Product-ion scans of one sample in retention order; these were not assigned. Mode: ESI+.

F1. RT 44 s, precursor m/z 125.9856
84.9598|1.00 99.1075|0.05 120.9783|0.09

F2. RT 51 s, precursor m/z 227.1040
84.9583|0.06 90.9461|0.06 100.9884|0.05 116.9682|0.06 118.9414|0.06 119.0000|0.06 119.9489|0.05 131.9731|0.05 135.9452|0.06 144.9625|0.08 155.0228|0.06 160.9087|0.05 164.1031|0.06 174.0705|0.06 174.9829|0.12 179.0257|0.07 181.0370|0.05 181.9469|0.08 184.0724|0.05 184.9307|0.06 184.9637|0.11 202.9800|0.10 203.9376|0.06 204.9696|0.06 207.0594|0.06 221.0267|0.06 221.9411|0.05 227.1051|1.00

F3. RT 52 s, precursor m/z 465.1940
133.0835|0.01 167.0085|0.01 182.9805|0.01 184.1141|0.01 189.0443|0.01 251.0903|0.01 252.7943|0.01 265.0928|0.01 275.1110|0.01 293.0867|0.01 294.0935|0.01 302.1150|0.01 349.1780|0.04 363.1467|0.01 376.2044|0.01 383.0984|0.01 396.8143|0.01 407.1903|0.14 408.1891|0.02 419.1919|0.01 422.7600|0.01 432.8214|0.01 438.1478|0.01 443.1815|0.01 444.1378|0.01 463.2072|0.01 463.2603|0.01 465.1922|1.00

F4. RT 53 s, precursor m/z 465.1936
87.0456|0.01 108.0531|0.01 143.0127|0.01 170.9230|0.01 218.0808|0.01 227.2008|0.01 228.9102|0.01 234.1280|0.01 249.1272|0.01 257.0995|0.01 258.1087|0.01 299.0630|0.01 312.3018|0.01 313.9519|0.01 328.9533|0.01 329.1598|0.01 349.1341|0.01 349.1789|0.05 363.1680|0.02 365.8534|0.01 407.1872|0.13 408.1962|0.04 410.9511|0.01 419.7473|0.01 435.9777|0.01 462.3067|0.01 463.2692|0.01 465.1921|1.00

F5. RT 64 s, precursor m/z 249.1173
126.0424|0.04 126.1384|0.03 139.0504|0.21 161.0594|0.05 163.0275|0.12 188.0681|0.07 189.0396|0.09 203.0178|0.07 224.9230|0.04 226.1013|0.05 228.0477|0.09 233.0639|0.09 234.9148|0.11 249.1166|1.00

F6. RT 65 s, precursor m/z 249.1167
137.0086|0.08 143.0772|0.10 145.0141|0.19 150.9826|0.08 181.0341|0.06 185.9181|0.06 189.0429|0.08 192.1433|0.15 200.1015|0.07 204.9374|0.12 205.0389|0.06 207.0561|0.06 208.0981|0.09 215.0204|0.06 219.9503|0.10 223.9287|0.11 225.9312|0.13 227.1059|0.10 232.9526|0.11 233.0762|0.11 245.1074|0.09 249.1183|1.00

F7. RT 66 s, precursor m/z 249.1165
99.0819|0.09 107.0922|0.12 117.0380|0.08 161.0103|0.07 161.0687|0.10 163.0185|0.05 164.9094|0.10 177.0400|0.06 181.0392|0.10 186.9280|0.08 190.0423|0.09 202.0323|0.08 207.0492|0.11 226.9508|0.10 249.1160|1.00

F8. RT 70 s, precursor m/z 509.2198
89.0582|0.02 103.0379|0.01 122.0401|0.01 134.0874|0.01 142.9555|0.02 145.0191|0.02 149.0907|0.01 154.0863|0.02 181.0333|0.01 207.8747|0.01 219.0899|0.01 238.1260|0.01 246.9169|0.01 302.1247|0.01 330.0157|0.01 357.0547|0.01 361.3718|0.01 393.2088|0.07 396.0701|0.01 419.2921|0.01 439.7517|0.01 451.2146|0.22 451.8549|0.01 452.2251|0.04 480.9760|0.02 483.7861|0.01 489.1540|0.01 509.2205|1.00

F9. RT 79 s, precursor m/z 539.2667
90.9779|0.03 133.0887|0.02 258.9601|0.02 268.1253|0.02 313.2060|0.02 357.4250|0.03 371.7882|0.02 377.8980|0.02 384.7899|0.03 452.7569|0.02 454.0075|0.02 466.2725|0.02 472.2405|0.02 472.7585|0.03 476.1336|0.03 477.1057|0.02 479.2773|0.03 481.2116|0.03 481.2602|0.23 482.2662|0.03 490.1668|0.02 494.3860|0.02 495.2253|0.02 495.9484|0.02 497.4646|0.02 523.2703|0.03 537.2345|0.02 539.2659|1.00

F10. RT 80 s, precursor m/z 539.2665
114.0952|0.02 171.1079|0.03 196.8103|0.01 241.1015|0.02 298.1085|0.02 302.9246|0.02 320.0306|0.02 325.8316|0.02 346.8339|0.02 385.2068|0.02 393.3290|0.02 400.8276|0.02 415.8537|0.02 419.2150|0.02 420.3062|0.02 431.0749|0.02 436.7930|0.02 437.2247|0.02 454.9346|0.02 478.1140|0.02 481.2710|0.09 482.2679|0.04 506.6694|0.02 523.2751|0.02 527.5098|0.01 531.6151|0.02 537.2379|0.02 539.2658|1.00

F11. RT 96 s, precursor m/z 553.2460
116.9641|0.02 121.1009|0.01 135.0235|0.02 135.9675|0.02 253.9637|0.01 279.7337|0.02 280.9707|0.01 287.0224|0.01 305.1515|0.01 350.8579|0.02 358.1433|0.01 366.2652|0.01 371.0377|0.01 374.0761|0.01 419.2331|0.02 437.2300|0.05 464.3510|0.02 487.1494|0.02 489.4748|0.02 495.2419|0.42 496.2448|0.07 497.2383|0.04 505.3221|0.02 512.4982|0.01 533.7040|0.02 550.3564|0.01 551.4263|0.01 553.2453|1.00

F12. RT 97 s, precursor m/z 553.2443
93.0137|0.01 133.9562|0.01 134.0893|0.01 144.0840|0.01 155.9800|0.01 160.0444|0.02 168.9183|0.02 243.1339|0.01 259.9439|0.01 311.8427|0.01 331.1790|0.01 350.8138|0.01 357.1487|0.01 369.1484|0.01 382.1985|0.01 437.2383|0.09 438.2349|0.02 440.2465|0.01 473.0635|0.01 474.7953|0.01 495.2409|0.27 496.2475|0.08 497.2477|0.03 507.2392|0.01 533.2610|0.01 537.9870|0.01 551.1788|0.01 553.2455|1.00

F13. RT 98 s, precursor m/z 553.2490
103.0332|0.02 119.0865|0.02 202.9602|0.01 206.9265|0.02 218.9259|0.02 227.9278|0.02 237.1365|0.02 239.0958|0.02 253.0867|0.01 289.9485|0.01 330.8510|0.01 380.8298|0.01 390.1891|0.02 431.0447|0.02 437.2325|0.07 454.1049|0.02 458.9415|0.01 465.0995|0.02 490.4497|0.01 495.2353|0.16 496.2427|0.07 527.0652|0.01 527.7531|0.01 528.0076|0.02 549.5195|0.02 551.2756|0.04 551.3430|0.02 553.2451|1.00

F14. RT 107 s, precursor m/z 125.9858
84.9593|1.00 102.9503|0.13 102.9701|0.17 107.9565|0.07

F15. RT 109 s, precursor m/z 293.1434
89.0589|0.14 107.0697|0.14 149.0221|0.07 163.0254|0.08 183.0798|0.14 188.0563|0.07 207.9698|0.06 213.9064|0.12 220.0630|0.12 227.9646|0.13 229.9078|0.14 233.0628|0.07 234.0730|0.12 245.9642|0.11 250.0480|0.08 251.0748|0.21 262.9157|0.11 265.0546|0.08 274.8931|0.14 293.1443|1.00

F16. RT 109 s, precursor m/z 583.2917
103.0372|0.01 121.1012|0.02 171.0585|0.02 175.1128|0.01 206.0477|0.01 252.9824|0.01 274.0940|0.01 300.7801|0.01 363.1665|0.01 372.8848|0.02 378.0644|0.01 389.0382|0.01 431.2495|0.01 435.4137|0.02 441.8823|0.01 448.2908|0.02 475.6929|0.01 481.2643|0.01 488.7827|0.01 496.2609|0.01 506.9888|0.02 510.8874|0.02 525.2853|0.20 526.2925|0.03 527.2945|0.02 539.2569|0.01 561.9661|0.02 583.2939|1.00

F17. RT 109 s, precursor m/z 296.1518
89.0583|0.85 112.0394|0.85 121.1016|0.59 172.1392|0.79 191.0478|0.31 201.0511|0.64 232.9365|0.79 233.8764|1.00 236.0715|0.69 237.0320|0.56 249.0295|0.90 277.0184|0.72 284.8381|0.38 288.9056|0.56 294.2216|0.49

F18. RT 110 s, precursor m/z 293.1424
81.0332|0.09 85.1010|0.12 115.9575|0.11 120.0489|0.08 133.9747|0.13 135.0483|0.17 145.0138|0.12 145.0490|0.11 147.0791|0.10 149.0905|0.09 161.0661|0.11 163.0282|0.18 181.0389|0.07 197.9949|0.09 207.0538|0.22 208.0496|0.05 225.0771|0.06 251.0755|0.40 252.0114|0.08 253.0480|0.16 260.0118|0.12 271.1568|0.18 273.8841|0.07 277.1031|0.14 282.9051|0.15 293.1445|1.00

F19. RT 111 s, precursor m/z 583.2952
159.1175|0.01 177.1124|0.01 206.0094|0.01 263.0033|0.02 301.1131|0.01 305.1587|0.01 328.9784|0.01 331.1801|0.01 361.4211|0.01 376.0562|0.01 376.1441|0.01 409.9363|0.01 431.1754|0.01 435.2213|0.01 435.7498|0.01 439.2648|0.01 451.2145|0.01 479.2559|0.01 482.2734|0.01 490.9237|0.01 508.7437|0.01 525.2407|0.02 525.2893|0.15 526.2941|0.03 527.2772|0.01 530.8148|0.01 539.2715|0.01 583.2921|1.00

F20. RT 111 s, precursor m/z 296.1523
83.0829|0.11 89.0631|0.10 94.9504|0.07 109.0997|0.11 118.8954|0.11 130.9712|0.06 149.0166|0.07 157.1043|0.08 163.1501|0.13 177.0038|0.13 177.1093|0.09 203.1765|0.10 204.9358|0.08 205.9204|0.04 221.0763|0.09 229.0468|0.08 231.1346|0.06 239.1028|0.08 240.9580|0.10 263.9102|0.07 270.0399|0.06 282.9003|0.09 294.1379|0.11 296.1519|1.00

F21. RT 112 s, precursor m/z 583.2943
178.1206|0.01 217.0360|0.01 241.9391|0.01 313.0384|0.01 319.1357|0.01 329.9627|0.01 352.8768|0.02 380.9424|0.01 384.7694|0.01 389.1703|0.01 389.9317|0.01 393.2155|0.01 395.4772|0.01 422.2664|0.01 435.9544|0.02 451.4366|0.02 460.0524|0.02 466.7799|0.01 493.1276|0.01 521.8197|0.02 524.3035|0.01 525.2908|0.34 526.2925|0.07 527.3073|0.02 538.2391|0.02 545.7206|0.02 552.5773|0.01 583.2918|1.00

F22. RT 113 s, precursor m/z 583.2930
104.0432|0.01 126.1271|0.01 130.0477|0.01 133.0866|0.01 171.0628|0.01 214.9500|0.01 253.0380|0.01 271.0669|0.01 284.0131|0.01 346.0016|0.02 422.0686|0.01 437.1219|0.01 438.7697|0.02 481.2629|0.02 483.1983|0.01 491.4011|0.01 499.0812|0.01 520.1241|0.01 525.2852|0.21 526.2840|0.03 527.3253|0.01 532.1935|0.01 533.6198|0.01 550.3301|0.02 580.3481|0.03 580.3890|0.01 581.3212|0.01 583.2937|1.00

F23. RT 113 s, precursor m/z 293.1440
119.0008|0.08 143.0024|0.06 145.0148|0.07 163.0349|0.12 167.0162|0.08 170.9362|0.05 181.0372|0.25 195.0453|0.07 202.0402|0.10 203.1111|0.09 210.7528|0.05 211.2337|0.06 211.9625|0.04 229.0498|0.09 233.0673|0.05 242.0032|0.09 244.9253|0.07 249.0366|0.08 251.0622|0.11 273.8854|0.06 275.1784|0.10 293.1408|1.00

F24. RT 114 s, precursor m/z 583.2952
103.0361|0.01 223.1445|0.01 226.8690|0.01 264.0455|0.02 314.1361|0.01 350.1808|0.01 376.2911|0.01 407.1881|0.01 408.8443|0.01 424.9297|0.01 433.1280|0.01 443.7852|0.01 468.8777|0.01 524.8289|0.01 525.1573|0.01 525.2883|0.22 526.2881|0.02 527.2822|0.01 527.3832|0.01 529.3237|0.01 533.7825|0.01 581.3162|0.01 583.2927|1.00

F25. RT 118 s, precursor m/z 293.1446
115.0555|0.06 144.9773|0.04 145.0138|0.05 151.0706|0.04 152.9496|0.05 158.9218|0.05 158.9794|0.05 161.0103|0.04 161.0671|0.12 163.0278|0.10 167.1149|0.06 181.0376|0.08 189.0443|0.15 192.9060|0.04 195.0536|0.04 207.0513|0.10 225.0637|0.04 227.1027|0.05 229.8969|0.05 233.0490|0.04 244.8684|0.06 251.0752|0.17 256.0431|0.05 269.0866|0.05 273.8818|0.05 274.8829|0.05 284.0909|0.04 293.1430|1.00

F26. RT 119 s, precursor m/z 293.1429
102.0927|0.05 124.0056|0.07 145.0171|0.07 163.0309|0.07 178.1140|0.08 181.0370|0.20 189.0418|0.13 192.9050|0.08 199.0315|0.05 205.0938|0.11 207.0530|0.30 207.1525|0.09 218.0968|0.08 221.1301|0.05 222.9856|0.08 223.8561|0.07 231.8591|0.11 233.0712|0.23 243.1245|0.06 248.1661|0.06 252.0845|0.07 253.8842|0.07 263.9044|0.09 264.8628|0.08 271.1230|0.06 271.8211|0.07 273.8887|0.09 293.1429|1.00

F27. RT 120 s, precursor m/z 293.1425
110.0316|0.16 111.0437|0.13 128.9831|0.09 133.0986|0.09 141.0610|0.10 151.1023|0.10 162.9224|0.09 163.0332|0.11 173.9203|0.08 175.0980|0.16 177.1115|0.07 181.0380|0.08 186.8989|0.09 189.0448|0.17 197.0880|0.10 205.0316|0.08 205.0878|0.13 207.0593|0.20 214.9184|0.17 221.0715|0.08 225.0618|0.12 235.8595|0.07 245.9027|0.10 251.0802|0.28 264.9190|0.10 269.0322|0.10 274.8936|0.09 293.1428|1.00

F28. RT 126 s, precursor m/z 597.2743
89.0626|0.03 148.9270|0.03 196.1409|0.03 216.1156|0.04 223.1382|0.03 283.1296|0.04 285.9032|0.02 330.2070|0.03 345.1469|0.02 366.8811|0.03 371.1359|0.03 384.8700|0.03 399.7852|0.04 436.7589|0.04 437.2953|0.04 442.2756|0.03 454.7449|0.03 458.5523|0.03 476.0374|0.04 479.0742|0.04 481.2592|0.15 483.2816|0.03 486.9438|0.02 539.2657|0.25 540.2758|0.04 554.0382|0.03 559.8717|0.03 597.2728|1.00

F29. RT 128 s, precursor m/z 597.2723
103.0340|0.02 182.0133|0.02 289.1506|0.02 332.8963|0.02 336.7421|0.01 343.1584|0.02 355.1341|0.02 364.8742|0.01 378.8963|0.02 400.8254|0.02 428.8367|0.02 459.2663|0.01 477.7837|0.02 481.2683|0.03 482.2656|0.02 499.1693|0.01 526.2926|0.02 532.2712|0.02 535.2980|0.02 539.1955|0.02 539.2706|0.16 540.2769|0.06 541.2813|0.04 577.0649|0.02 594.3278|0.02 594.3741|0.02 595.2855|0.02 597.2733|1.00

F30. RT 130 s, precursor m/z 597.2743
155.1040|0.05 182.0121|0.03 183.1019|0.04 186.1058|0.02 263.1688|0.03 283.9185|0.03 327.9818|0.02 332.0672|0.02 346.9767|0.04 394.7425|0.02 405.9899|0.02 437.2224|0.02 462.2798|0.02 478.1628|0.02 481.2520|0.04 491.2198|0.02 526.2878|0.03 528.7110|0.02 531.8452|0.03 536.4163|0.02 539.2640|0.17 539.3266|0.02 540.2668|0.10 541.2646|0.02 542.2721|0.02 582.1051|0.02 595.3613|0.05 597.2721|1.00

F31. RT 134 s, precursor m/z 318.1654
81.0685|0.05 89.0592|0.03 125.0165|0.05 133.0868|0.10 146.0657|0.04 169.0729|0.03 202.0846|0.04 210.0900|0.04 238.1183|0.03 242.0444|0.07 250.0921|0.04 255.0709|0.06 264.9097|0.06 270.8776|0.08 281.1430|0.05 306.8919|0.05 307.3845|0.04 316.2867|0.02 318.1618|1.00

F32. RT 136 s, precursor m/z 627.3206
118.0181|0.01 131.0776|0.01 159.0698|0.02 196.1195|0.01 197.0885|0.01 245.1364|0.01 255.0986|0.02 333.0735|0.01 350.1875|0.01 378.1851|0.01 378.3948|0.02 451.0103|0.01 452.2126|0.01 500.2540|0.01 513.0896|0.01 518.9921|0.02 538.9059|0.01 541.3679|0.01 569.3141|0.17 570.3137|0.05 571.2751|0.01 571.3249|0.02 586.0520|0.01 586.8807|0.01 590.3802|0.02 623.1776|0.01 625.3141|0.01 627.3201|1.00

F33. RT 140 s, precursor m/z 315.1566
87.0507|0.04 89.0612|0.12 126.0417|0.02 133.0847|0.08 139.0512|0.05 145.0193|0.03 161.0663|0.04 163.0277|0.09 174.0670|0.04 177.1112|0.03 181.0374|0.11 199.0553|0.02 205.0365|0.03 205.0926|0.04 207.0545|0.16 218.1044|0.05 225.0727|0.04 231.0478|0.02 233.0679|0.05 251.0793|0.08 252.0835|0.04 262.1204|0.02 263.9101|0.03 277.0963|0.07 290.0997|0.03 291.8963|0.02 313.1227|0.05 315.1561|1.00

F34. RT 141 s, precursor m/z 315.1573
80.0526|0.05 89.0590|0.06 127.0052|0.03 127.0740|0.03 139.0356|0.03 147.0641|0.03 148.0571|0.05 150.0872|0.03 161.0627|0.13 161.0923|0.03 163.0271|0.04 166.0861|0.03 171.1148|0.03 183.0768|0.05 200.0165|0.03 207.0548|0.12 212.0980|0.03 225.0685|0.04 230.9277|0.03 233.0661|0.03 240.1111|0.03 249.1319|0.03 251.0779|0.22 259.1317|0.03 277.0980|0.05 293.1462|0.06 303.0292|0.03 315.1570|1.00

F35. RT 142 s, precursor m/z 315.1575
87.0398|0.19 89.0584|0.24 104.0658|0.11 128.8973|0.11 129.0207|0.11 133.0929|0.15 147.1150|0.13 156.0192|0.11 161.0672|0.15 174.0694|0.25 177.1121|0.12 203.1286|0.09 205.0948|0.13 207.0562|0.11 210.0562|0.09 235.1383|0.13 247.0584|0.12 251.0740|0.17 254.0478|0.10 263.1191|0.13 263.9071|0.13 264.9008|0.09 271.0846|0.09 277.0926|0.12 277.3143|0.11 291.9054|0.11 313.1226|0.15 315.1593|1.00

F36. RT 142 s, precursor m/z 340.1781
80.0542|0.01 89.0589|0.06 98.0336|0.01 98.9666|0.01 102.0632|0.01 103.0608|0.01 124.0845|0.02 129.9922|0.01 133.0841|0.06 142.0842|0.01 144.0813|0.01 145.0058|0.01 154.0665|0.01 177.1100|0.02 193.0321|0.01 197.0906|0.01 204.0812|0.01 209.9973|0.01 255.0919|0.01 274.1678|0.01 283.1825|0.01 287.1055|0.01 301.9901|0.01 320.1000|0.01 329.8243|0.01 337.6617|0.01 338.1666|0.04 340.1775|1.00

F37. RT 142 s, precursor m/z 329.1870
89.0600|1.00 96.0523|0.06 133.0866|0.64 144.0777|0.38 147.0714|0.08 152.1535|0.07 155.0451|0.08 155.1019|0.06 166.0886|0.33 177.1160|0.08 178.1189|0.10 182.0802|0.06 184.0941|0.06 188.1024|0.11 207.1023|0.06 210.8775|0.06 212.9216|0.06 225.0667|0.07 239.1463|0.11 249.1249|0.07 263.9060|0.10 265.0425|0.06 267.1701|0.06 269.1333|0.06 277.1011|0.11 287.0393|0.07 327.1476|0.12 327.2213|0.08

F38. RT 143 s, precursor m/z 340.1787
80.0537|0.01 89.0594|0.04 133.0872|0.02 144.0854|0.01 166.0899|0.01 177.1140|0.01 293.0208|0.01 337.6780|0.01 338.1721|0.04 338.6753|0.01 340.1785|1.00

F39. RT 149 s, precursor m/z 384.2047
87.0460|0.01 89.0599|0.08 90.0627|0.01 105.0712|0.01 124.0786|0.01 133.0847|0.06 134.0866|0.01 144.0778|0.02 146.0922|0.01 155.1040|0.01 166.0907|0.02 177.1099|0.02 221.1387|0.01 252.0789|0.01 381.6966|0.05 382.1961|0.02 382.6970|0.01 384.2038|1.00

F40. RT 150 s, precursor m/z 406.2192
80.0546|0.02 87.0451|0.01 89.0596|0.08 102.0671|0.01 124.0805|0.02 133.0837|0.05 134.0882|0.01 144.0766|0.02 155.1003|0.01 166.0911|0.02 177.1112|0.02 178.1135|0.01 188.1014|0.01 189.0455|0.01 199.0918|0.01 210.1137|0.01 221.1365|0.01 239.1467|0.01 277.0992|0.01 283.1790|0.01 403.7108|0.03 404.2076|0.01 404.7112|0.01 406.2180|1.00

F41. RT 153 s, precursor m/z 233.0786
88.0751|0.21 125.0947|0.15 131.1102|0.12 186.1861|0.08 190.1275|0.11 209.9559|0.07 213.0427|0.06 214.1475|0.06 214.1751|0.16 215.1268|0.07 231.0221|0.05 233.0804|1.00

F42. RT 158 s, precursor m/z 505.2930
80.0550|0.03 87.0456|0.03 89.0597|1.00 90.0617|0.05 103.0368|0.04 107.0688|0.04 113.0595|0.04 124.0820|0.06 131.0690|0.07 133.0852|0.71 134.0869|0.05 144.0766|0.32 155.1003|0.09 166.0891|0.34 168.1105|0.09 175.0972|0.09 177.1109|0.36 188.1035|0.19 210.1152|0.18 221.1371|0.18 222.1397|0.06 239.1469|0.03 241.1466|0.03 283.1731|0.07 309.1940|0.04 445.1447|0.04 502.2692|0.10 503.2434|0.13

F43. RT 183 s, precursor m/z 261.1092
88.0791|0.04 132.9577|0.04 214.2137|0.27 215.2169|0.04 236.9371|0.04 240.8825|0.03 257.2798|0.02 259.1194|0.06 259.1510|0.05 261.1100|1.00

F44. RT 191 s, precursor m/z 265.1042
79.0526|0.07 84.0788|0.06 109.1009|0.05 123.1170|0.07 133.0983|0.05 136.0471|0.07 137.1335|0.07 143.0869|0.06 150.9669|0.06 162.0538|0.08 183.0972|0.09 193.1393|0.10 202.1008|0.08 224.1769|0.06 235.1647|0.09 237.0805|0.05 241.1183|0.07 263.1389|0.07 263.1617|0.07 263.2009|0.06 265.1042|1.00

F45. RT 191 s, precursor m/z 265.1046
102.0915|0.11 131.0831|0.12 147.1157|0.13 151.0763|0.12 164.9069|0.11 184.0744|0.16 186.1433|0.13 221.1691|0.18 225.1148|0.08 234.1690|0.11 237.8103|0.16 243.8979|0.10 259.1766|0.14 263.1901|0.08 265.1077|1.00

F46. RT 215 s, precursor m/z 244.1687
81.0699|0.05 95.0837|0.01 116.0499|0.01 117.0566|0.01 120.0453|0.01 123.1141|0.07 130.0660|0.01 145.0467|0.01 158.1508|0.01 159.0676|0.30 161.0771|0.01 172.0741|0.10 173.0818|0.02 174.0902|0.02 242.2779|0.01 244.1696|1.00

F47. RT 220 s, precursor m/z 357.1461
81.0731|0.08 95.0840|0.07 105.0692|0.08 111.0831|0.05 119.0814|0.04 133.0976|0.06 134.0869|0.05 145.1021|0.08 147.1153|0.06 149.1330|0.09 159.1157|0.06 162.1366|0.04 173.1359|0.04 175.1457|0.11 177.1693|0.04 199.1452|0.05 209.1900|0.05 213.1149|0.05 261.1896|0.04 309.2609|0.06 314.1887|0.09 331.1991|0.05 332.1931|0.09 333.1915|0.07 337.2479|0.09 355.1924|0.05 355.2685|0.12 357.1478|1.00

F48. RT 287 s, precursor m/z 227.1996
85.0994|0.09 88.0716|0.04 95.0873|0.04 123.1157|0.04 130.1233|0.03 146.9632|0.05 195.0642|0.04 201.8610|0.03 203.9397|0.05 227.1984|1.00

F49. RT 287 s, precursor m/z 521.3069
89.0599|0.03 93.0694|0.01 169.0487|0.02 255.2293|0.05 257.1001|0.02 309.2808|0.02 325.2757|0.02 435.1992|0.03 463.3003|0.05 464.3099|0.01 518.3724|0.45 519.3292|0.02 519.3792|0.10 521.3083|1.00

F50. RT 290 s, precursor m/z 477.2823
80.0541|0.01 81.0694|0.01 83.0866|0.01 89.0607|0.04 95.0832|0.01 109.1006|0.01 124.0830|0.01 133.0878|0.02 170.0545|0.02 171.1351|0.01 228.1808|0.01 251.0471|0.13 255.2323|0.19 256.2336|0.01 307.1066|0.06 325.2644|0.01 326.2745|0.01 333.1902|0.01 351.1388|0.03 363.1729|0.12 364.1719|0.02 392.1797|0.01 419.2365|0.09 420.2398|0.01 474.3505|0.29 475.3054|0.02 475.3506|0.09 477.2822|1.00

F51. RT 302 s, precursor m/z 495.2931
81.0693|0.03 227.2010|1.00 228.2031|0.17 375.2516|0.04 435.2742|0.09 493.3150|0.08 495.2952|0.69

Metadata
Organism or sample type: Homo sapiens
Instrument: maXis
Study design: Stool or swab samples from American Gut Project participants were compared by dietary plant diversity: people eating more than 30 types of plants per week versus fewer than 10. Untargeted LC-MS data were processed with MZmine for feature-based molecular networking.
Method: maXis QTOF LC-MS
Treatment: diet with fewer than 10 types of plants
Study: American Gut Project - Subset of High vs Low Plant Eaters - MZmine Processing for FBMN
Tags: Metabolomics, Feature Based Molecular Networking
